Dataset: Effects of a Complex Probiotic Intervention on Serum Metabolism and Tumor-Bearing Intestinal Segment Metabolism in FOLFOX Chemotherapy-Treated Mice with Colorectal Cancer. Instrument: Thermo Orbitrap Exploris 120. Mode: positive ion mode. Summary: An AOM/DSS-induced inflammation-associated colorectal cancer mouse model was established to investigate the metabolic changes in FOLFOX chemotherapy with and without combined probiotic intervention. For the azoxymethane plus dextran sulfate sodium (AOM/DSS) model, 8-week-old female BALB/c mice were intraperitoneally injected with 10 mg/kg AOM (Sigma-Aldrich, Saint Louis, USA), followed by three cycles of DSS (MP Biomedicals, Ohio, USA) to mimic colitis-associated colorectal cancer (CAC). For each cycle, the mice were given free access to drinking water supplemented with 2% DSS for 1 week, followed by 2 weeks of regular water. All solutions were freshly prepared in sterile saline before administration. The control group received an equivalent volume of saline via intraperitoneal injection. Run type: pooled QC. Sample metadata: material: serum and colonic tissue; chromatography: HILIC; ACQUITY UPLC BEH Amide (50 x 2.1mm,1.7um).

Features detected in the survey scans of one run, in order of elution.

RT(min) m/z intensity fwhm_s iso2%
0.77 522.287 1.4e5 8 -
0.78 776.580 2.1e6 11 -
0.78 171.149 7.7e5 38 -
0.78 500.305 5.8e5 11 -
0.78 178.071 5.5e5 31 -
0.78 177.066 5.2e5 29 -
0.78 181.097 4.6e5 5 -
0.78 245.095 3.7e5 5 -
0.78 97.040 3.6e5 30 -
0.78 130.065 3.2e5 33 -
0.78 306.124 2.8e5 29 -
0.78 385.306 2.2e5 17 -
0.78 612.183 2.0e5 57 -
0.78 873.558 1.3e5 4 -
0.78 327.202 1.2e5 24 -
0.79 242.175 5.1e5 8 -
0.79 568.341 4.0e5 17 -
0.79 170.071 4.0e5 30 -
0.79 112.059 2.9e5 31 -
0.79 118.086 2.7e5 34 -
0.79 344.316 2.7e5 3 -
0.79 282.120 2.4e5 4 -
0.79 865.528 2.2e5 13 -
0.79 72.044 1.8e5 9 -
0.79 800.669 1.5e5 25 -
0.79 571.462 1.3e5 21 -
0.79 433.284 1.3e5 21 -
0.80 209.074 1.3e6 5 -
0.80 524.372 8.1e5 31 -
0.80 289.031 4.2e5 5 -
0.80 221.092 3.8e5 7 -
0.80 1046.595 2.2e5 3 -
0.80 92.037 1.9e5 59 -
0.80 144.102 1.2e5 23 -
0.80 246.243 1.2e5 3 -
0.81 192.048 2.3e6 5 -
0.81 186.222 1.1e6 65 -
0.81 139.050 3.1e5 5 -
0.81 372.275 3.0e5 7 -
0.81 790.560 2.8e5 9 -
0.81 311.013 2.7e5 5 -
0.81 326.987 2.3e5 6 -
0.81 301.216 2.0e5 8 -
0.81 883.517 1.9e5 13 -
0.81 291.113 1.7e5 28 -
0.81 339.214 1.6e5 5 -
0.81 109.059 1.4e5 23 -
0.81 211.119 1.2e5 5 -
0.81 487.299 1.1e5 7 -
0.81 337.238 9.7e4 5 -
0.82 511.303 3.7e5 17 -
0.82 232.118 1.8e5 4 -
0.82 818.632 1.7e5 6 -
0.82 447.311 1.4e5 3 -
0.82 789.552 1.4e5 12 -
0.82 174.022 1.4e5 3 -
0.82 400.306 1.2e5 5 -
0.82 569.343 1.1e5 13 -
0.82 388.270 9.2e4 3 -
0.83 317.212 2.9e5 15 -
0.83 416.301 2.7e5 6 -
0.83 544.340 2.7e5 21 -
0.83 820.639 2.2e5 10 -
0.83 308.140 2.1e5 5 -
0.83 676.456 1.2e5 12 -
0.83 107.967 1.1e5 7 -
0.83 141.983 8.9e4 18 -
0.84 88.076 1.5e6 31 -
0.84 144.982 1.1e6 27 -
0.84 146.980 5.3e5 26 -
0.84 140.118 4.5e5 34 -
0.84 678.471 3.6e5 16 -
0.84 173.067 3.5e5 5 -
0.84 519.405 2.6e5 3 -
0.84 100.076 2.6e5 32 -
0.84 319.227 2.5e5 6 -
0.84 658.510 2.0e5 42 -
0.84 377.230 1.8e5 9 -
0.84 121.032 1.7e5 18 -
0.84 270.113 1.7e5 24 -
0.84 187.225 1.5e5 59 -
0.84 226.996 1.4e5 13 -
0.84 89.071 1.3e5 26 -
0.84 393.205 1.3e5 5 -
0.84 223.169 1.3e5 10 -
0.84 686.439 1.3e5 9 -
0.84 336.226 9.8e4 6 -
0.84 759.224 8.8e4 18 -
0.85 175.083 1.4e6 5 -
0.85 202.217 6.0e5 7 -
0.85 103.050 5.7e5 5 -
0.85 237.149 4.1e5 7 -
0.85 128.082 3.8e5 31 -
0.85 132.102 2.8e5 33 -
0.85 115.050 2.6e5 4 -
0.85 227.994 2.5e5 14 -
0.85 180.088 2.2e5 5 -
0.85 235.119 2.2e5 7 -
0.85 85.040 1.9e5 5 -
0.85 189.066 1.8e5 27 -
